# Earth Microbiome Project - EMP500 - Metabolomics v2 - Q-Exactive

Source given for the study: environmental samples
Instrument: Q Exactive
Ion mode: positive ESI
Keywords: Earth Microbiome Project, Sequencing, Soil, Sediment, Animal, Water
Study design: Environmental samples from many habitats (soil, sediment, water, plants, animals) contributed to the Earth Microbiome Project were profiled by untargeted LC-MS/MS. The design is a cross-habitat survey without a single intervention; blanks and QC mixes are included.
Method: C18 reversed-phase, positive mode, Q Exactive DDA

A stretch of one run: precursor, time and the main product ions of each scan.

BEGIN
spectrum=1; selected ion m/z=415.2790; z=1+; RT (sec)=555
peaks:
MZ 104.9922; h 100
MZ 119.0854; h 35
MZ 355.2578; h 7
MZ 415.2791; h 75
END

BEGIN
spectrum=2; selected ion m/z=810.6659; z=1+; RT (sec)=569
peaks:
MZ 55.0547; h 14
MZ 73.0650; h 100
MZ 145.1222; h 14
END

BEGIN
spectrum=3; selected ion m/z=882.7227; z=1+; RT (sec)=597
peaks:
MZ 55.0547; h 14
MZ 73.0650; h 100
MZ 145.1222; h 18
END

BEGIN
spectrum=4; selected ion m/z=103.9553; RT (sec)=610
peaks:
MZ 53.3267; h 4
MZ 61.8580; h 4
MZ 62.9294; h 100
MZ 68.4862; h 5
MZ 85.5088; h 5
END

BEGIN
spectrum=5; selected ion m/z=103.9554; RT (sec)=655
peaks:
MZ 55.3169; h 2
MZ 62.9294; h 100
MZ 68.8942; h 3
MZ 71.7490; h 3
END

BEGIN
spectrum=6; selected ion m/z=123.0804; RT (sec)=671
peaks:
MZ 81.0698; h 7
MZ 123.0803; h 100
END

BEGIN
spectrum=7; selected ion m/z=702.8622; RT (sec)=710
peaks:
MZ 72.9575; h 2
MZ 75.9547; h 2
MZ 90.9765; h 43
MZ 139.8982; h 2
MZ 158.9640; h 56
MZ 177.8349; h 2
MZ 226.9514; h 100
MZ 263.7876; h 2
MZ 294.9393; h 5
MZ 362.9272; h 16
END

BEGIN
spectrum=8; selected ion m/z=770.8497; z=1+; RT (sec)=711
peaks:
MZ 90.9765; h 52
MZ 158.9639; h 70
MZ 226.9516; h 100
MZ 258.9471; h 5
MZ 330.8217; h 5
MZ 348.7650; h 5
MZ 357.2431; h 5
MZ 362.9261; h 18
MZ 399.1534; h 5
MZ 442.2981; h 6
END

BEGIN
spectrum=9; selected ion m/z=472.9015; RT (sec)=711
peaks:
MZ 64.9777; h 100
MZ 90.9766; h 6
MZ 148.9970; h 2
MZ 149.0793; h 2
MZ 158.9639; h 2
MZ 176.9640; h 2
MZ 200.9519; h 84
MZ 205.0245; h 2
MZ 336.9266; h 4
MZ 365.2988; h 2
END

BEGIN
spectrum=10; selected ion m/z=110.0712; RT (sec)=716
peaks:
MZ 68.9353; h 1
MZ 68.9430; h 2
MZ 72.9373; h 4
MZ 77.9989; h 17
MZ 87.0040; h 100
MZ 88.0042; h 5
MZ 90.9476; h 3
MZ 96.0092; h 6
MZ 97.0094; h 2
MZ 110.0713; h 2
END

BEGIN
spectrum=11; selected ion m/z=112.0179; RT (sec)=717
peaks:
MZ 70.9421; h 58
MZ 71.9405; h 4
MZ 79.9967; h 2
MZ 88.0043; h 12
MZ 88.9524; h 29
MZ 89.0020; h 100
MZ 97.0096; h 5
MZ 98.0072; h 48
MZ 106.9629; h 6
MZ 107.0125; h 2
END

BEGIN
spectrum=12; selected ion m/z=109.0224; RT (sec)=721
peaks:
MZ 67.9352; h 41
MZ 72.9374; h 9
MZ 74.9979; h 5
MZ 77.0013; h 11
MZ 77.9989; h 13
MZ 86.0065; h 81
MZ 87.0041; h 100
MZ 90.9477; h 6
MZ 95.0116; h 8
MZ 96.0093; h 9
END
